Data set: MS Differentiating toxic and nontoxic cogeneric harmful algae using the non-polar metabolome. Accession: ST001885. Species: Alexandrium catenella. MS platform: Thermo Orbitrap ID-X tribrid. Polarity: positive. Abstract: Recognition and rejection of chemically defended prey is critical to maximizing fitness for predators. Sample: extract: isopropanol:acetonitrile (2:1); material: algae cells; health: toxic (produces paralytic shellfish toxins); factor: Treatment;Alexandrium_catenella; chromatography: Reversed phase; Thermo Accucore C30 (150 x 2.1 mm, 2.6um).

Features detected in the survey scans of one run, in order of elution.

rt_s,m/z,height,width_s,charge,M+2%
476,1513.463,1.6e6,4,1,66
476,856.739,1.1e6,6,1,-
476,1851.293,7.1e5,8,-,-
476,968.846,6.7e5,4,-,-
476,623.503,6.2e5,4,-,-
477,910.786,1.1e6,6,-,-
477,1777.434,2.8e6,7,-,-
477,1750.415,2.6e6,6,1,81
477,780.708,1.6e6,5,1,-
477,1512.462,7.5e5,3,-,-
477,830.724,5.2e5,4,-,-
478,1724.399,1.7e6,6,1,-
478,790.765,1.3e6,4,-,-
478,936.801,1.3e6,7,-,-
478,536.438,1.1e6,4,-,-
478,764.750,8.0e5,2,-,-
478,889.669,7.0e5,3,-,-
478,765.753,6.9e5,3,-,-
478,954.791,1.8e6,4,1,-
478,1024.824,1.4e6,4,-,-
478,926.818,1.1e6,6,-,-
478,1676.458,6.1e5,2,-,-
479,1174.880,3.0e6,4,1,48
479,1823.506,2.3e6,3,1,79
479,766.650,1.7e6,3,1,-
479,1849.519,1.2e6,4,1,-
479,1802.446,1.2e6,2,1,62
479,1847.508,7.6e5,2,-,-
479,1779.446,6.8e5,4,-,-
479,1821.491,4.7e5,3,-,-
479,1016.864,4.3e6,4,1,-
479,949.796,2.8e6,4,-,-
479,1030.880,2.5e6,5,1,-
479,1054.880,1.8e6,4,1,-
479,479.392,1.5e6,8,1,-
479,1874.527,8.4e5,3,1,-
479,1828.460,8.1e5,2,1,50
479,976.833,6.6e5,4,1,-
479,958.786,5.5e5,3,-,-
479,942.703,4.2e5,2,-,-
480,951.741,2.0e6,4,1,26
480,1040.864,2.0e6,4,1,43
480,1098.848,1.0e6,4,1,-
480,998.818,7.1e5,3,-,-
480,458.420,6.2e5,6,-,-
480,941.700,4.3e5,2,-,-
480,944.770,4.5e6,4,1,-
480,975.741,1.5e6,4,1,26
480,1186.901,1.4e6,6,1,-
480,932.770,9.0e5,4,1,-
480,1162.901,6.3e5,4,1,-
481,478.389,4.0e6,7,-,-
481,1801.511,9.2e5,7,1,-
481,493.408,5.1e5,6,-,-
482,1749.490,3.3e6,3,1,69
482,924.802,3.2e6,3,1,-
482,1754.445,1.1e6,3,1,74
482,1726.486,9.4e5,3,-,-
482,1728.430,8.4e5,4,1,92
482,1780.458,5.3e5,3,1,-
483,934.786,4.1e6,4,1,24
483,928.833,3.9e6,3,1,24
483,882.755,3.2e6,4,1,15
483,832.739,2.9e6,4,1,15
483,849.695,2.3e6,3,1,-
483,1775.502,2.1e6,4,1,59
483,1703.418,7.9e5,5,-,-
483,1190.923,4.6e5,3,-,-
483,806.723,1.9e6,5,1,-
483,974.838,1.3e6,5,1,-
483,852.765,1.3e6,5,-,-
483,1270.974,9.0e5,4,1,47
483,948.822,5.8e5,7,1,-
483,1501.128,4.1e5,3,-,-
484,1678.414,1.1e6,4,-,-
484,1652.399,9.9e5,3,1,-
484,1206.854,7.8e5,2,-,-
484,1586.481,7.7e5,3,1,-
484,1621.428,2.7e6,3,1,-
484,1697.460,2.1e6,5,1,-
484,1978.587,1.1e6,3,1,-
484,1702.415,8.9e5,4,-,-
484,1284.990,7.2e5,3,1,-
484,1596.416,6.6e5,2,-,-
485,1720.466,3.6e6,4,-,-
485,956.807,1.8e6,4,1,26
485,173.449,1.4e6,3,-,-
485,1671.444,1.3e6,4,1,-
485,1188.916,9.0e5,9,-,-
485,853.769,8.2e5,5,-,-
485,867.666,8.2e5,4,-,-
485,1186.004,7.9e5,6,-,-
485,1087.873,4.9e5,4,-,-
485,816.656,4.1e5,4,-,-
485,850.786,4.3e6,4,1,-
485,836.770,1.7e6,5,1,-
485,822.738,1.4e6,4,-,-
486,495.441,3.8e6,4,1,-
486,1550.353,3.1e6,4,1,50
486,835.750,1.5e6,6,1,-
486,772.721,3.8e5,2,-,-
486,1519.382,2.0e6,3,1,40
486,773.663,1.9e6,5,1,-
486,523.472,1.8e6,4,1,-
486,1185.000,1.1e6,4,-,-
486,1602.384,9.4e5,7,1,88
486,815.653,8.3e5,6,-,-
486,1066.880,6.4e5,4,-,-
487,1189.920,8.4e5,7,-,-
488,854.760,7.0e5,4,-,-
488,1080.896,5.2e5,3,-,-
488,868.815,4.0e5,4,-,-
488,1482.272,4.2e6,3,1,53
488,1451.301,4.2e6,3,1,65
488,1679.418,1.6e6,3,1,24
488,1628.400,1.5e6,2,1,-
488,1456.256,8.5e5,3,-,-
488,1086.869,7.0e5,10,-,-
488,338.342,6.2e5,12,-,-
489,1025.836,1.7e6,5,1,-
489,1776.509,1.3e6,5,-,-
489,1475.069,8.0e5,5,1,-
489,714.643,6.7e5,5,-,-
489,855.763,6.2e5,4,-,-
489,1725.491,2.9e6,3,1,79
489,968.855,2.3e6,4,-,-
489,1585.322,2.0e6,3,1,-
489,902.729,1.9e6,6,-,-
489,944.770,1.8e6,4,1,-
489,1750.494,1.4e6,4,-,-
489,925.806,9.4e5,4,-,-
489,547.472,8.6e5,6,-,-
489,1704.427,6.1e5,10,1,-
489,893.827,5.3e5,5,-,-
489,361.222,5.1e5,9,-,-
490,1699.472,2.7e6,9,1,-
490,741.654,2.2e6,4,1,-
490,1534.303,2.1e6,5,1,45
490,858.754,1.3e6,3,-,-
490,1584.319,9.4e5,5,-,-
490,1134.934,7.0e5,4,-,-
490,1678.481,5.9e5,5,-,-
490,413.309,5.5e5,4,-,-
490,1801.519,5.4e5,2,1,-
490,1082.910,5.1e5,3,-,-
490,727.638,4.5e6,4,1,13
490,1650.463,2.7e6,5,1,37
490,1553.348,2.6e6,4,1,57
490,954.849,2.0e6,5,1,-
490,742.675,1.4e6,4,1,-
490,726.643,1.2e6,5,-,-
490,1731.426,1.1e6,2,1,72
490,902.817,9.7e5,6,1,-
490,1214.932,8.8e5,4,-,-
490,1928.572,7.9e5,3,1,-
490,1144.926,7.7e5,4,1,-
490,1730.446,6.2e5,7,-,-
490,1877.551,6.1e5,4,1,-
490,876.802,5.8e5,12,-,-
490,1068.895,4.3e5,3,-,-
491,851.710,3.0e6,7,1,17
491,941.836,2.5e6,4,-,-
491,1118.911,2.4e6,4,1,34
491,832.739,2.0e6,5,-,-
491,874.786,1.8e6,4,-,-
491,1090.904,1.2e6,4,1,-
491,721.556,8.3e5,4,-,-
491,1660.499,8.1e5,4,1,-
491,1158.943,7.1e5,3,-,-
491,704.640,6.5e5,4,-,-
491,1080.807,5.2e5,4,-,-
491,1113.889,5.2e5,10,-,-
491,372.319,4.1e5,5,-,-
491,1508.288,1.7e6,4,1,62
491,1132.927,1.7e6,4,1,-
491,1053.788,1.3e6,4,-,-
491,279.159,7.2e5,15,-,-
491,1558.303,6.2e5,4,1,-
492,825.695,2.9e6,5,1,18
492,492.405,1.7e6,5,1,-
492,1203.915,1.7e6,3,-,-
492,875.710,1.5e6,3,1,-
492,859.758,9.2e5,4,-,-
492,849.774,5.2e5,7,-,-
492,1215.935,4.9e5,4,-,-
492,1654.415,4.4e5,6,-,-
492,1191.340,3.8e5,3,-,-
493,478.389,3.8e6,3,1,-
493,1114.901,2.1e6,5,1,37
493,1823.496,1.0e6,3,1,-
493,1794.485,2.9e6,4,1,-
493,1611.339,7.8e5,2,1,-
493,1631.396,5.6e5,2,-,-
494,900.792,4.3e6,3,1,-
494,877.726,2.4e6,4,1,-
494,834.755,1.9e6,3,1,-
494,1556.368,1.1e6,3,-,-
494,926.816,3.9e5,4,-,-
494,954.791,2.7e6,4,1,27
494,968.864,2.6e6,2,-,-
494,1605.380,1.6e6,4,1,-
494,1756.463,5.1e5,2,1,109
494,901.792,4.6e5,7,-,-
495,1833.497,2.1e6,8,-,-
495,976.833,1.6e6,6,-,-
495,1858.509,5.5e5,2,-,-
495,1701.489,2.2e6,4,1,52
495,944.719,9.0e5,3,-,-
496,1879.569,2.8e6,8,1,94
496,905.760,1.7e6,3,-,-
496,930.809,7.3e5,6,-,-
496,603.535,6.7e5,4,-,-
496,1009.890,2.7e6,7,-,-
496,964.816,1.8e6,3,-,-
496,1851.292,9.9e5,6,-,-
497,1834.500,1.7e6,8,-,-
497,931.824,4.6e5,4,-,-
498,577.519,2.9e6,6,1,-
498,173.448,2.8e6,3,-,-
498,808.739,1.3e6,5,1,-
498,551.503,1.3e6,4,-,-
498,649.519,1.0e6,5,-,-
498,914.867,6.9e5,5,-,-
498,978.848,3.4e6,7,1,-
498,623.504,1.8e6,6,-,-
498,963.812,1.6e6,6,-,-
498,943.715,1.3e6,6,-,-
498,964.833,1.3e6,8,1,-
498,1004.862,9.6e5,9,1,-
499,1806.478,1.8e6,6,1,98
499,1152.895,1.8e6,7,1,-
499,952.833,1.9e6,4,1,-
499,1832.494,1.7e6,4,-,-
499,1051.852,8.4e5,4,-,-
500,173.449,2.0e6,8,-,-
500,930.751,8.8e5,2,-,-
500,1780.462,7.4e5,3,1,-
500,939.821,5.2e5,3,-,-
500,970.786,4.4e5,3,-,-
500,1882.580,1.5e6,8,-,-
500,851.710,9.8e5,3,1,-
500,1858.508,8.8e5,5,1,105
500,941.836,7.5e5,3,-,-
501,1868.504,2.7e6,4,1,-
501,1884.524,6.0e5,2,1,-
501,969.713,4.7e5,3,-,-
501,1939.583,9.2e5,2,1,69
501,1030.880,7.3e5,3,-,-
501,1900.512,6.4e5,2,-,-
501,1896.515,6.2e5,3,1,94
501,1068.895,5.5e5,3,-,-
501,1931.599,4.5e5,3,1,-
502,1002.848,1.9e6,3,1,-
502,1905.584,9.0e5,3,1,76
502,953.757,3.8e6,5,1,23
502,492.405,2.3e6,6,1,-
502,894.755,2.3e6,3,1,-
502,968.771,1.6e6,3,-,-
502,868.739,1.4e6,3,-,-
502,834.755,8.6e5,10,-,-
502,770.706,7.6e5,5,-,-
502,886.786,7.1e5,4,1,-
502,764.574,6.6e5,2,-,-
502,940.739,6.3e5,4,-,-
502,458.420,5.9e5,5,-,-
502,995.746,5.4e5,3,-,-
502,750.559,5.3e5,4,-,-
502,1242.964,4.7e5,4,1,-
502,844.740,4.2e5,3,-,-
503,392.288,1.1e6,8,-,-
503,279.159,7.2e5,8,-,-
503,1883.588,4.0e5,5,-,-
504,877.726,1.5e6,4,-,-
504,1126.880,1.3e6,3,1,23
504,1020.896,1.1e6,3,1,24
504,955.773,9.8e5,3,1,-
504,1832.572,8.1e5,4,1,-
504,1035.914,7.1e5,4,1,-
504,1034.911,6.8e5,2,-,-
504,945.731,6.1e5,2,-,-
504,972.802,4.3e5,4,-,-
504,436.342,4.3e5,4,-,-
504,1858.583,4.2e5,3,-,-
504,1005.788,3.8e5,2,-,-
505,968.864,2.6e6,3,1,27
505,942.849,2.6e6,3,-,-
505,860.770,2.5e6,4,1,18
505,982.880,1.6e6,3,1,-
505,903.742,1.3e6,3,1,27
505,1026.848,1.3e6,4,1,31
505,1050.849,8.9e5,9,-,-
505,1779.538,7.3e5,2,1,104
505,1806.555,6.8e5,4,1,-
505,1753.522,5.8e5,3,-,-
505,1784.493,4.1e5,2,1,79
505,1114.901,9.5e5,5,1,-
505,1760.493,8.1e5,2,1,69
505,1734.477,5.7e5,2,1,-
506,1755.537,3.2e6,3,1,61
506,1729.522,2.2e6,4,1,-
506,869.699,3.9e5,2,-,-
506,904.833,3.0e6,8,1,-
506,1703.506,2.2e6,3,1,-
506,878.808,1.3e6,4,-,-
506,890.817,1.3e6,7,-,-
506,1677.492,1.2e6,3,1,-
506,1732.532,8.9e5,3,-,-
506,921.713,6.1e5,3,-,-
506,880.797,4.9e5,3,-,-
506,1090.901,4.3e5,3,-,-
507,889.797,1.4e6,7,1,-
507,1810.537,7.8e5,4,1,-
507,909.858,1.5e6,3,-,-
507,841.782,6.1e5,4,-,-
507,855.845,6.0e5,4,-,-
507,831.742,5.5e5,6,-,-
508,603.535,2.9e6,3,1,-
508,1652.480,7.2e5,4,-,-
508,816.085,6.3e5,5,-,-
508,829.507,5.5e5,6,-,-
509,1024.833,2.1e6,6,-,-
509,854.759,2.0e6,4,1,-
509,891.821,9.7e5,7,-,-
509,1851.293,7.0e5,8,-,-
509,577.519,3.1e6,6,-,-
509,863.781,1.6e6,6,1,-
510,1942.522,2.2e6,3,1,-
510,1025.836,1.4e6,6,-,-
510,1606.415,1.1e6,4,-,-
510,1575.444,1.0e6,3,-,-
510,852.793,9.1e5,4,-,-
511,173.448,2.5e6,3,-,-
511,578.522,1.2e6,6,-,-
511,864.801,1.1e6,7,1,-
511,1213.032,1.1e6,7,-,-
511,801.694,9.6e5,2,1,-
511,1114.901,5.6e5,4,-,-
511,878.817,3.0e6,7,1,-
511,1280.958,1.0e6,4,1,54
511,1757.548,6.8e5,6,-,-
512,880.833,3.2e6,4,1,-
512,1732.541,3.0e6,4,1,37
512,1607.419,1.5e6,3,1,-
512,575.503,7.2e5,4,-,-
512,895.698,6.7e5,3,-,-
512,551.503,4.7e5,4,-,-
512,908.807,2.8e6,4,1,22
512,1140.917,1.8e6,12,1,-
512,1001.836,1.3e6,4,-,-
512,984.895,1.1e6,3,-,-
512,882.791,1.0e6,5,1,-
512,1214.035,8.7e5,6,-,-
512,1704.509,7.4e5,4,-,-
512,905.755,6.0e5,3,-,-
513,1710.477,1.6e6,4,1,71
513,886.786,1.1e6,5,1,-
513,971.883,8.6e5,4,-,-
513,1729.522,8.6e5,3,1,-
513,896.770,7.7e5,4,-,-
513,1755.537,7.7e5,3,-,-
513,1758.554,5.8e5,3,-,-
513,700.627,5.1e5,8,-,-
513,856.735,4.7e5,3,-,-
513,869.700,4.5e5,4,-,-
513,834.755,4.4e5,3,1,-
513,1731.537,2.4e6,4,-,-
513,479.392,1.6e6,2,-,-
513,1117.920,8.3e5,12,-,-
513,931.852,8.3e5,4,-,-
513,1092.916,6.1e5,7,1,-
513,949.805,5.7e5,4,-,-
513,361.222,5.3e5,4,-,-
513,861.774,3.8e5,6,-,-
514,926.808,2.1e6,5,1,-
514,968.864,1.2e6,4,1,-
514,1077.868,1.2e6,4,-,-
514,1076.864,1.1e6,4,-,-
514,1736.492,8.2e5,3,1,-
514,927.813,7.5e5,5,-,-
514,1227.026,5.0e5,6,-,-
514,436.342,4.1e5,6,-,-
515,1147.888,1.2e6,5,1,33
515,982.880,8.1e5,4,1,-
515,916.833,4.9e5,8,-,-
515,728.659,1.4e6,4,1,-
515,903.741,8.6e5,4,1,-
515,1214.014,8.1e5,4,-,-
515,1213.011,5.4e5,5,-,-
515,1884.556,4.9e5,3,1,-
516,1228.030,3.8e5,4,-,-
517,1239.005,4.0e6,4,1,43
517,1133.851,3.0e6,4,1,37
517,1198.974,2.8e6,4,1,47
517,1182.942,1.4e6,3,1,33
517,1116.917,1.1e6,6,-,-
517,1181.922,5.3e5,4,1,37
517,888.801,4.8e5,7,1,-
517,1175.840,4.3e5,4,1,55
517,1026.849,4.2e5,7,1,-
517,1227.854,4.0e5,3,1,-
